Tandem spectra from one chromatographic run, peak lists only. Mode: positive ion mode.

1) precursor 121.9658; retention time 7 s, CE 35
79.982 = 69.1
80.049 = 81.9
93.057 = 93.3
94.065 = 89.7
95.049 = 100.0

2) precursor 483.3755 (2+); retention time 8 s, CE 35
110.391 = 15.1
133.085 = 100.0
141.113 = 19.6
149.504 = 21.3
169.874 = 20.3
173.458 = 58.0
173.466 = 45.0
177.111 = 27.5
203.733 = 22.3
220.414 = 22.2
221.137 = 32.6
283.173 = 48.2
316.497 = 33.2
534.183 = 35.9
662.556 = 34.8
714.871 = 29.3
859.505 = 28.4

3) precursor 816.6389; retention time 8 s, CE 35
89.059 = 100.0
115.872 = 49.8
148.114 = 51.5
190.165 = 52.4
232.996 = 58.9
246.878 = 54.9
254.288 = 55.6
399.043 = 63.4
441.944 = 62.8
775.803 = 58.2

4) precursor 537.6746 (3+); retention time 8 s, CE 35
138.840 = 7.0
162.015 = 9.2
171.827 = 7.9
173.461 = 79.1
177.112 = 20.9
210.984 = 7.9
262.018 = 8.7
265.164 = 10.2
281.294 = 35.4
282.278 = 100.0
299.304 = 27.0
299.909 = 9.1
316.348 = 8.5
319.386 = 8.7
326.723 = 11.3
380.787 = 8.9
443.644 = 9.4
528.562 = 11.0
607.158 = 9.6
607.567 = 9.2
715.771 = 8.9
805.233 = 8.7
825.536 = 10.8
877.198 = 8.5
893.018 = 9.3
1061.032 = 9.4
1112.563 = 11.3
1347.434 = 9.3

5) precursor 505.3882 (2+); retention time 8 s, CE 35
102.067 = 6.4
118.438 = 8.1
128.872 = 9.7
133.085 = 27.5
134.088 = 9.0
146.490 = 10.6
149.414 = 8.6
152.545 = 9.6
158.518 = 10.1
158.528 = 8.7
173.459 = 100.0
177.111 = 12.9
179.977 = 10.0
197.811 = 10.2
213.991 = 10.2
224.848 = 11.0
240.993 = 11.2
249.198 = 10.0
314.766 = 11.6
353.068 = 12.8
362.724 = 21.7
388.497 = 11.8
433.902 = 11.6
522.020 = 11.4
529.049 = 12.1
573.158 = 12.3
610.617 = 12.1
820.900 = 12.1
824.782 = 13.0
834.009 = 13.5

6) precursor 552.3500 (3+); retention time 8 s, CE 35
136.430 = 12.5
139.496 = 15.7
143.627 = 14.5
143.911 = 11.8
144.352 = 15.6
144.417 = 13.0
147.337 = 14.7
147.346 = 26.5
147.355 = 31.4
147.364 = 28.6
147.373 = 25.4
147.382 = 18.4
150.697 = 13.3
153.430 = 13.0
155.098 = 17.8
173.462 = 29.1
177.111 = 41.3
178.370 = 17.3
183.997 = 17.2
188.112 = 14.3
199.125 = 18.1
221.137 = 33.0
269.098 = 19.2
305.907 = 18.0
354.135 = 18.3
417.237 = 17.5
535.455 = 100.0
590.762 = 22.7
701.436 = 20.0
821.028 = 17.4
904.544 = 19.0
1014.567 = 23.1
1264.230 = 20.3

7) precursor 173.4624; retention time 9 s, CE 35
65.651 = 9.5
65.691 = 11.9
74.265 = 10.8
74.972 = 9.8
103.823 = 10.2
104.236 = 9.2
125.172 = 10.0
135.693 = 11.2
173.463 = 100.0

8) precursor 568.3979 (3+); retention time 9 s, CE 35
144.557 = 9.9
163.063 = 9.9
170.802 = 9.0
173.463 = 100.0
177.111 = 21.0
221.137 = 17.2
231.471 = 12.3
233.694 = 11.4
252.818 = 10.7
266.529 = 12.8
280.188 = 15.1
344.099 = 12.2
433.695 = 14.2
443.473 = 11.2
551.449 = 20.0
667.991 = 15.7
993.656 = 14.1
1012.521 = 15.0
1481.110 = 15.0

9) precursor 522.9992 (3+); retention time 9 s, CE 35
133.085 = 34.4
139.841 = 6.5
173.460 = 100.0
177.111 = 19.1
178.951 = 8.0
221.138 = 14.2
222.697 = 7.4
243.150 = 8.6
276.987 = 7.2
278.383 = 7.4
474.471 = 10.5
622.808 = 8.5
649.408 = 8.7
757.747 = 8.5
836.524 = 7.5
884.170 = 9.1
1132.197 = 8.6
1240.432 = 8.1

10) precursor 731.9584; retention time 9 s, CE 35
87.044 = 34.7
89.060 = 100.0
130.857 = 14.8
133.081 = 17.7
133.086 = 67.8
163.067 = 15.9
177.112 = 28.4
210.075 = 18.6
275.165 = 20.3
377.741 = 19.4
532.813 = 16.2
610.945 = 21.1

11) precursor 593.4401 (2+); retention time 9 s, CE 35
110.082 = 16.7
110.723 = 20.1
113.777 = 16.3
121.594 = 23.6
128.785 = 25.0
132.725 = 20.1
133.085 = 97.1
139.868 = 21.3
162.177 = 21.3
173.463 = 100.0
177.112 = 27.5
183.881 = 24.4
218.337 = 23.5
220.650 = 24.5
221.138 = 36.5
237.441 = 24.5
245.518 = 31.0
257.075 = 28.8
281.301 = 29.2

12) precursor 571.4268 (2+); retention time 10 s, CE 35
114.365 = 5.2
115.805 = 6.2
116.501 = 5.2
127.002 = 5.7
127.045 = 6.1
127.188 = 6.2
133.085 = 52.6
134.088 = 5.6
139.496 = 6.3
144.123 = 8.2
161.102 = 7.4
173.460 = 100.0
177.111 = 32.5
199.124 = 12.9
221.137 = 13.0
221.639 = 8.9
222.227 = 9.0
292.992 = 7.9
298.861 = 9.0
406.750 = 8.7
428.260 = 10.5
428.763 = 18.5
490.107 = 8.5
741.455 = 13.0
820.032 = 11.7
888.030 = 11.2
1038.035 = 8.8

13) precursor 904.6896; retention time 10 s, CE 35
122.957 = 36.7
133.023 = 36.6
133.085 = 100.0
153.991 = 39.5
169.901 = 41.8
204.037 = 45.7
280.231 = 58.3
331.118 = 56.3
367.754 = 56.9
475.224 = 54.3
502.446 = 54.3
559.391 = 56.0
888.669 = 71.4

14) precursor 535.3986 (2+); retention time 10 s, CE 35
103.554 = 8.4
109.546 = 12.6
110.482 = 10.4
111.117 = 11.6
111.904 = 9.9
112.335 = 11.4
114.986 = 12.1
120.280 = 10.7
132.805 = 15.3
133.085 = 45.5
134.088 = 11.9
138.400 = 13.0
141.051 = 12.8
142.439 = 12.9
173.453 = 21.3
173.464 = 100.0
175.151 = 14.3
221.138 = 17.1
227.004 = 15.4
244.943 = 15.9
333.469 = 16.4
362.264 = 16.6
519.194 = 17.5
593.815 = 18.2
711.549 = 17.2
928.156 = 18.7

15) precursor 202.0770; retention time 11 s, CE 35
52.955 = 3.5
57.069 = 3.3
159.880 = 3.8
170.056 = 3.7
202.077 = 100.0

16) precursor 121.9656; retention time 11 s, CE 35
82.083 = 62.1
93.057 = 100.0

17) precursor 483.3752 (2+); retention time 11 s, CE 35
99.478 = 11.7
113.701 = 17.2
131.049 = 18.5
133.085 = 100.0
133.090 = 17.0
144.438 = 18.2
144.878 = 22.0
173.461 = 62.6
174.152 = 20.5
177.112 = 28.6
185.189 = 25.5
193.571 = 19.8
195.123 = 23.4
217.749 = 22.1
217.813 = 22.2
224.622 = 22.2
283.173 = 26.1
356.986 = 33.6
656.534 = 25.0
785.189 = 25.2
792.161 = 27.1

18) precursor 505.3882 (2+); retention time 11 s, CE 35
102.067 = 9.2
102.192 = 8.5
102.847 = 7.9
102.862 = 8.1
117.091 = 9.1
131.601 = 8.7
133.085 = 100.0
136.335 = 8.4
137.615 = 10.1
167.059 = 10.9
173.457 = 93.2
173.466 = 56.2
177.111 = 43.0
199.125 = 18.3
201.652 = 14.8
207.023 = 11.3
221.138 = 42.5
240.503 = 11.8
362.221 = 29.2
362.724 = 15.6
363.329 = 12.6
407.883 = 14.6
503.308 = 17.2
547.330 = 17.5
591.361 = 26.6
635.383 = 16.8
868.738 = 13.6

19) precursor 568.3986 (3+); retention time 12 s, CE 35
173.458 = 100.0
177.111 = 23.7
198.654 = 9.9
199.124 = 11.1
316.651 = 10.2
368.918 = 12.1
395.322 = 11.7
408.385 = 11.8
468.887 = 11.8
509.815 = 12.6
545.416 = 11.9
551.450 = 20.7
553.837 = 11.9
629.933 = 12.2
1254.368 = 13.2
1281.140 = 13.7
1428.419 = 12.3

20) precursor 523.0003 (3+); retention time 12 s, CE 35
133.085 = 27.9
140.994 = 6.5
164.590 = 8.4
173.460 = 100.0
177.112 = 18.6
179.931 = 6.5
180.145 = 6.5
197.501 = 7.7
221.138 = 8.5
221.791 = 6.7
223.767 = 6.9
233.188 = 6.8
250.687 = 8.1
316.376 = 7.9
677.049 = 8.2
842.820 = 10.0
1072.586 = 9.5
1340.832 = 9.7

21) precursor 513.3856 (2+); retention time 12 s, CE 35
109.010 = 20.3
110.057 = 21.2
113.767 = 22.1
114.658 = 21.7
116.215 = 26.4
122.052 = 25.1
122.272 = 23.3
125.038 = 24.7
133.085 = 100.0
135.314 = 27.9
135.569 = 24.1
147.338 = 27.2
147.348 = 38.7
147.357 = 53.5
147.367 = 57.0
147.376 = 37.7
161.245 = 30.5
166.687 = 27.6
173.458 = 74.9
173.466 = 50.8
177.111 = 62.7
199.125 = 34.3
203.462 = 32.1
210.665 = 29.7
211.012 = 30.2
280.492 = 31.0
385.640 = 36.0
393.704 = 37.1
562.206 = 34.3
583.426 = 34.7
656.849 = 37.9
673.614 = 41.4
777.662 = 35.0

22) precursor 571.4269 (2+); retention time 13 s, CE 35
122.648 = 8.9
127.839 = 10.9
133.085 = 88.0
134.088 = 11.0
144.418 = 9.6
144.492 = 9.5
147.276 = 8.3
149.074 = 9.1
156.616 = 9.6
158.861 = 9.5
173.459 = 100.0
177.111 = 39.6
183.455 = 10.9
187.323 = 10.7
221.136 = 12.3
246.085 = 10.8
283.174 = 16.8
293.797 = 12.4
300.516 = 11.6
334.815 = 14.2
587.466 = 13.6
600.827 = 12.2
740.588 = 16.2
976.884 = 14.8
1120.068 = 16.8

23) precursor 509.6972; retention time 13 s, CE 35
73.968 = 56.2
89.059 = 100.0
183.022 = 48.7
191.850 = 54.8
351.970 = 59.5
354.439 = 52.1
447.091 = 51.5

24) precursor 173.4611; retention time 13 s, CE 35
54.846 = 85.8
73.912 = 100.0
74.119 = 87.6
80.345 = 98.3
111.032 = 88.2
136.847 = 91.8
138.550 = 81.3

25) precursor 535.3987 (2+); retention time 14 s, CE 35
108.830 = 10.5
108.836 = 8.7
109.543 = 10.3
111.871 = 9.9
129.202 = 11.5
129.327 = 12.2
130.072 = 11.1
133.085 = 70.3
134.089 = 15.0
158.985 = 12.8
173.458 = 100.0
173.467 = 26.0
177.111 = 18.1
185.069 = 12.6
217.706 = 15.9
226.235 = 15.3
260.003 = 15.2
265.739 = 15.5
265.756 = 16.6
287.297 = 14.5
351.958 = 18.8
471.795 = 17.3
489.804 = 17.3
1033.457 = 17.3

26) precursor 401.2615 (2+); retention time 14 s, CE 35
89.059 = 71.6
90.258 = 21.6
98.528 = 24.6
103.736 = 22.2
105.338 = 23.3
109.271 = 25.6
111.271 = 35.6
121.360 = 30.4
122.420 = 30.7
133.034 = 29.4
133.085 = 100.0
147.216 = 32.1
147.281 = 30.7
147.342 = 39.9
147.353 = 75.0
147.363 = 71.7
147.372 = 65.5
147.381 = 35.4
169.014 = 38.4
169.022 = 31.9
173.462 = 66.1
212.881 = 39.6
225.338 = 39.7
276.851 = 41.9
326.813 = 43.6
389.808 = 43.2
477.608 = 40.4
783.707 = 44.0

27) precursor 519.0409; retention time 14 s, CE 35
73.923 = 39.2
89.059 = 99.8
133.086 = 100.0
164.818 = 44.9
180.925 = 57.9
315.210 = 49.6

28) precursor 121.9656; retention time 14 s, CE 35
94.065 = 100.0
112.094 = 47.6

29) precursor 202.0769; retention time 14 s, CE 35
52.063 = 2.9
54.067 = 3.0
66.975 = 3.2
142.967 = 3.2
202.077 = 100.0

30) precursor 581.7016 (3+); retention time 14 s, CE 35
152.501 = 11.5
166.475 = 10.0
171.753 = 11.6
173.455 = 24.0
173.464 = 100.0
174.061 = 10.7
177.111 = 17.6
181.762 = 12.2
195.605 = 11.9
208.184 = 12.7
221.138 = 25.0
258.162 = 12.8
273.427 = 15.3
276.703 = 17.7
424.010 = 21.2
537.536 = 20.0
1501.474 = 15.7
1727.912 = 16.9

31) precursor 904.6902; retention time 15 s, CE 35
96.116 = 43.5
133.085 = 93.8
216.754 = 77.9
262.112 = 86.5
266.893 = 77.4
311.957 = 85.9
387.667 = 77.7
392.105 = 82.5
535.956 = 84.3
666.857 = 100.0
888.662 = 92.1

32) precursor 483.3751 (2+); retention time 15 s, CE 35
102.400 = 11.7
112.126 = 14.3
115.954 = 13.0
123.359 = 15.0
125.747 = 17.3
125.985 = 14.8
133.085 = 100.0
133.090 = 14.1
147.341 = 26.0
147.349 = 29.6
147.358 = 31.5
147.368 = 22.6
147.377 = 22.0
149.851 = 14.7
151.598 = 15.6
173.459 = 31.5
177.111 = 33.1
199.124 = 21.4
211.730 = 17.1
250.476 = 22.3
283.173 = 24.8
284.177 = 40.2
373.993 = 19.8
388.041 = 18.7
391.881 = 21.9
545.115 = 25.3
694.536 = 25.7
702.962 = 22.3
752.148 = 21.8
757.839 = 24.5

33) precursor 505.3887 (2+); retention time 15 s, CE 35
99.441 = 8.5
108.814 = 9.0
112.847 = 8.0
113.598 = 8.1
114.842 = 9.0
115.292 = 10.6
124.514 = 8.4
130.219 = 10.7
131.070 = 11.9
133.085 = 100.0
134.556 = 8.9
147.513 = 10.8
169.492 = 13.9
170.153 = 13.2
173.457 = 83.9
173.466 = 44.7
174.401 = 9.7
177.111 = 48.2
201.543 = 10.9
207.847 = 12.9
221.138 = 38.2
240.249 = 12.9
254.494 = 12.9
265.633 = 11.8
308.944 = 13.4
353.238 = 14.8
362.221 = 38.5
362.723 = 15.9
365.473 = 12.9
382.236 = 14.8
446.203 = 12.9
459.280 = 14.9
572.435 = 12.4
838.134 = 13.7
993.052 = 14.5
1010.415 = 18.3

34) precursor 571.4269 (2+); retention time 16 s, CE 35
107.302 = 8.5
133.085 = 100.0
134.089 = 10.3
140.810 = 10.2
156.439 = 10.5
173.455 = 34.3
173.465 = 77.5
177.111 = 47.4
188.090 = 10.5
199.124 = 11.1
221.138 = 29.1
241.135 = 15.6
413.551 = 14.1
418.993 = 16.8
457.154 = 17.0
602.328 = 15.4
738.412 = 14.7
828.365 = 15.6

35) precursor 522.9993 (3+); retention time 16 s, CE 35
133.085 = 49.1
135.736 = 7.7
136.556 = 7.6
141.737 = 7.5
143.265 = 7.3
150.809 = 8.3
168.106 = 8.6
173.460 = 100.0
177.111 = 39.8
185.428 = 9.4
199.125 = 12.0
221.138 = 20.9
306.871 = 12.5
309.678 = 10.0
396.494 = 13.2
404.522 = 11.4
422.870 = 10.1
435.229 = 10.3
623.824 = 10.6
696.971 = 9.8
836.766 = 12.8

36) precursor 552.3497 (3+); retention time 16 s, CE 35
140.575 = 21.7
152.852 = 22.6
173.459 = 55.6
177.112 = 63.3
179.238 = 32.9
181.076 = 30.3
183.979 = 26.2
196.954 = 28.1
199.124 = 54.7
216.668 = 25.7
221.138 = 50.9
229.053 = 27.4
535.454 = 100.0
618.414 = 35.4
929.545 = 36.7
1386.467 = 39.2

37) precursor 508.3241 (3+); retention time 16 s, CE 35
133.085 = 92.8
155.098 = 14.8
166.594 = 15.9
173.463 = 49.6
177.111 = 22.1
186.254 = 15.7
239.148 = 29.1
278.077 = 16.4
395.337 = 20.7
491.429 = 100.0
493.887 = 20.7
687.342 = 18.4
753.804 = 18.8
800.556 = 17.3
1090.081 = 19.6
1135.479 = 21.7
1145.986 = 19.4

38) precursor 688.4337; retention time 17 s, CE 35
87.044 = 58.3
89.059 = 94.3
133.085 = 100.0
177.111 = 31.7
254.112 = 25.2
492.766 = 26.4
539.454 = 28.7
551.248 = 25.6
551.296 = 27.2
610.456 = 26.2

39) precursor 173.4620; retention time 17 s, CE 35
53.922 = 87.5
58.000 = 88.7
73.964 = 85.0
87.875 = 79.0
91.075 = 100.0
164.872 = 92.8

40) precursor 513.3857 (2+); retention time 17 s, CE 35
108.084 = 6.7
112.027 = 7.4
114.192 = 6.2
120.504 = 7.2
121.021 = 6.9
124.432 = 7.8
133.085 = 39.7
135.442 = 7.6
141.760 = 8.0
141.805 = 9.4
150.775 = 9.3
173.455 = 45.3
173.465 = 100.0
177.111 = 14.0
187.004 = 8.4
201.196 = 9.3
219.850 = 9.9
220.239 = 10.6
233.081 = 9.8
239.674 = 9.2
250.254 = 13.0
254.830 = 11.7
292.175 = 12.2
377.570 = 12.1
393.189 = 11.9
764.206 = 11.5
844.936 = 11.5
855.758 = 10.5
889.026 = 13.6

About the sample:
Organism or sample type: Homo sapiens
Acquired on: Obitrap ID-X Tribrid
Sample: decomposition stage: Fresh; method: HILIC, positive ESI, metabolomics; clinical group: deceased body donor; material: tibial bone; time: 2-10 days (fresh, pre-placement)
Dataset: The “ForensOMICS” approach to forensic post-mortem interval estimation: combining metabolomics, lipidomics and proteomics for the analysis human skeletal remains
